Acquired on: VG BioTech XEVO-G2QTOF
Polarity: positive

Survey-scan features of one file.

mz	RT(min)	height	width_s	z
529.187	6.58	4.1e2	0	-
333.088	6.58	5.3e2	1	-
556.261	6.59	3.6e2	1	-
556.241	6.59	3.3e2	1	-
325.589	6.60	4.9e2	2	-
491.174	6.60	4.8e2	1	-
303.584	6.60	4.6e2	3	-
316.108	6.60	6.7e2	2	-
556.254	6.60	6.7e2	0	-
333.587	6.60	5.9e2	2	-
496.198	6.60	3.8e2	2	-
450.201	6.60	3.7e2	2	-
324.098	6.61	6.5e2	2	2
566.158	6.61	4.5e2	2	-
316.615	6.61	3.3e2	0	-
556.259	6.61	8.6e2	1	-
547.159	6.61	4.5e2	1	-
1019.358	6.61	4.2e2	1	-
1022.390	6.61	6.4e2	2	-
1021.360	6.61	4.8e2	1	-
431.188	6.62	3.7e2	3	1
334.084	6.62	8.4e2	4	2
491.169	6.62	7.7e2	1	-
1053.350	6.62	5.3e2	1	-
475.174	6.62	5.7e2	2	-
1054.381	6.62	5.6e2	1	-
1053.396	6.62	5.1e2	3	-
326.089	6.62	5.0e2	3	-
550.150	6.62	4.0e2	3	-
1053.377	6.63	8.8e2	2	-
324.091	6.63	4.7e2	1	2
295.227	6.63	4.0e2	1	-
1021.390	6.63	7.5e2	2	-
556.253	6.63	6.4e2	2	-
1054.399	6.63	4.4e2	1	-
450.193	6.63	4.1e2	2	-
536.232	6.63	4.0e2	1	-
1022.375	6.63	3.4e2	1	-
326.086	6.63	5.2e2	2	-
1035.362	6.63	3.8e2	1	-
333.586	6.64	6.7e2	1	-
491.173	6.64	5.2e2	1	-
513.210	6.64	5.2e2	2	-
553.255	6.64	5.2e2	1	-
549.172	6.64	3.4e2	1	-
537.240	6.64	3.8e2	1	-
325.087	6.65	7.9e2	3	2
512.187	6.65	6.6e2	1	-
333.588	6.65	6.9e2	1	-
332.087	6.65	3.9e2	1	-
536.250	6.65	3.6e2	1	-
536.241	6.65	6.3e2	2	-
545.217	6.65	3.6e2	1	-
303.585	6.65	3.4e2	1	-
491.166	6.65	4.4e2	1	-
553.243	6.66	3.9e2	2	-
556.257	6.66	4.6e2	0	-
312.576	6.66	3.5e2	1	-
510.185	6.66	4.1e2	1	-
544.224	6.67	3.8e2	1	-
110.020	6.67	3.7e2	5	-
334.086	6.68	3.2e2	0	2
333.091	6.69	3.6e2	1	-
333.083	6.69	3.5e2	1	-
535.238	6.70	4.9e2	1	-
495.208	6.71	6.7e2	1	-
90.507	6.72	3.6e2	1	-
153.130	6.73	3.4e2	2	-
495.199	6.73	8.9e2	3	1
528.202	6.74	4.3e2	2	1
528.192	6.76	4.4e2	3	-
481.219	6.79	4.3e2	3	-
403.227	6.82	4.7e2	1	-
527.182	6.82	3.6e2	1	-
439.242	6.83	3.7e2	1	-
566.218	6.83	9.7e2	1	-
509.180	6.83	8.3e2	7	-
501.203	6.83	3.9e2	1	-
501.190	6.83	4.2e2	1	1
527.197	6.84	4.7e2	1	-
521.202	6.84	3.8e2	1	1
394.242	6.84	3.3e2	1	-
295.227	6.84	3.5e2	2	-
403.231	6.85	6.2e2	1	-
163.039	6.85	3.5e2	3	-
439.248	6.86	3.8e2	3	-
158.957	6.87	4.6e2	1	-
228.194	6.87	5.4e2	4	-
520.200	6.88	3.4e2	1	-
90.507	6.88	3.3e2	1	-
211.171	6.89	3.6e2	1	-
421.242	6.89	3.3e2	1	-
421.232	6.90	4.5e2	1	-
690.364	6.90	3.3e2	2	-
689.347	6.90	7.1e2	1	-
405.272	6.90	4.5e2	1	-
671.348	6.90	9.7e2	2	1
631.288	6.90	4.5e2	1	-
441.299	6.91	7.4e2	2	-
442.304	6.91	3.7e2	1	-
163.040	6.91	3.5e2	1	-
689.356	6.91	5.6e2	2	-
519.212	6.91	4.3e2	1	-
405.285	6.91	3.2e2	2	-
423.287	6.92	5.0e2	3	-
690.351	6.92	3.2e2	1	-
181.122	6.92	4.0e2	3	-
441.305	6.93	5.1e2	1	-
689.340	6.93	3.8e2	1	-
110.020	6.94	3.7e2	2	-
163.038	6.95	4.0e2	1	-
158.154	6.95	8.8e2	3	-
184.984	6.95	3.5e2	3	-
184.986	6.98	4.2e2	4	-
139.987	6.98	4.0e2	2	-
158.153	6.98	5.9e2	1	-
184.981	6.99	3.3e2	1	-
110.021	7.01	4.8e2	0	-
90.506	7.02	4.0e2	2	-
169.978	7.04	3.7e2	1	-
163.038	7.06	3.5e2	2	-
139.989	7.10	3.7e2	1	-
163.037	7.12	3.9e2	3	-
139.986	7.12	3.7e2	2	-
139.989	7.14	4.2e2	1	-
110.020	7.14	3.6e2	3	-
90.506	7.15	3.5e2	1	-
184.986	7.17	4.2e2	2	-
110.020	7.20	4.2e2	1	-
163.039	7.21	3.5e2	1	-
184.987	7.21	3.4e2	2	-
139.990	7.21	3.3e2	1	-
90.506	7.24	4.2e2	1	-
467.242	7.24	3.4e2	1	-
184.984	7.26	4.1e2	1	-
158.961	7.32	8.7e2	2	-
139.987	7.32	4.2e2	4	-
184.985	7.34	4.7e2	3	-
139.988	7.38	4.0e2	2	-
110.020	7.39	3.8e2	2	-
90.505	7.40	3.3e2	1	-
178.059	7.42	3.3e2	1	-
139.990	7.43	3.4e2	2	-
90.505	7.45	3.4e2	3	-
90.507	7.47	3.7e2	1	-
90.506	7.51	3.4e2	1	-
139.987	7.51	3.9e2	7	-
224.164	7.52	3.6e2	1	-
163.037	7.55	3.4e2	2	-
111.521	7.55	3.3e2	4	-
110.021	7.58	4.8e2	1	-
163.039	7.59	3.7e2	4	-
113.017	7.59	3.5e2	1	-
184.985	7.61	5.1e2	2	-
111.522	7.64	3.9e2	2	-
158.964	7.66	5.7e2	2	-
90.506	7.66	4.0e2	2	-
325.592	7.69	7.7e2	1	-
556.251	7.69	3.6e2	1	-
345.600	7.69	3.4e2	1	-
324.088	7.69	6.3e2	4	-
305.077	7.70	4.9e2	2	-
1059.341	7.70	4.0e2	1	-
326.587	7.70	4.7e2	2	-
1023.414	7.70	8.7e2	2	-
308.614	7.70	3.6e2	2	-
550.153	7.71	6.6e2	3	-
1038.403	7.71	6.1e2	1	1
327.086	7.71	3.3e2	1	-
1038.421	7.71	4.8e2	2	1
785.252	7.71	3.9e2	1	-
316.603	7.71	3.3e2	1	-
608.145	7.71	3.6e2	3	-
1060.348	7.71	4.3e2	1	-
514.201	7.71	5.7e2	1	1
1059.358	7.71	5.2e2	2	-
345.605	7.71	4.4e2	1	2
539.155	7.71	3.4e2	1	1
326.585	7.71	4.1e2	3	2
475.180	7.71	3.6e2	2	-
1049.842	7.72	4.5e2	1	1
305.573	7.72	7.1e2	3	2
1060.331	7.72	3.6e2	2	-
552.227	7.72	9.2e2	2	1
556.256	7.72	6.1e2	1	-
308.113	7.73	6.1e2	4	-
559.670	7.73	4.5e2	1	2
1059.339	7.73	4.5e2	1	-
172.170	7.74	5.2e2	1	-
556.262	7.74	3.4e2	1	-
305.579	7.75	3.6e2	1	-
1022.415	7.75	4.3e2	0	-
552.234	7.75	3.5e2	1	-
305.080	7.75	3.3e2	2	-
556.252	7.75	4.3e2	1	-
549.149	7.76	9.7e2	1	-
325.594	7.76	4.2e2	2	-
316.104	7.76	3.7e2	1	-
139.988	7.76	3.7e2	2	-
158.961	7.77	5.3e2	5	-
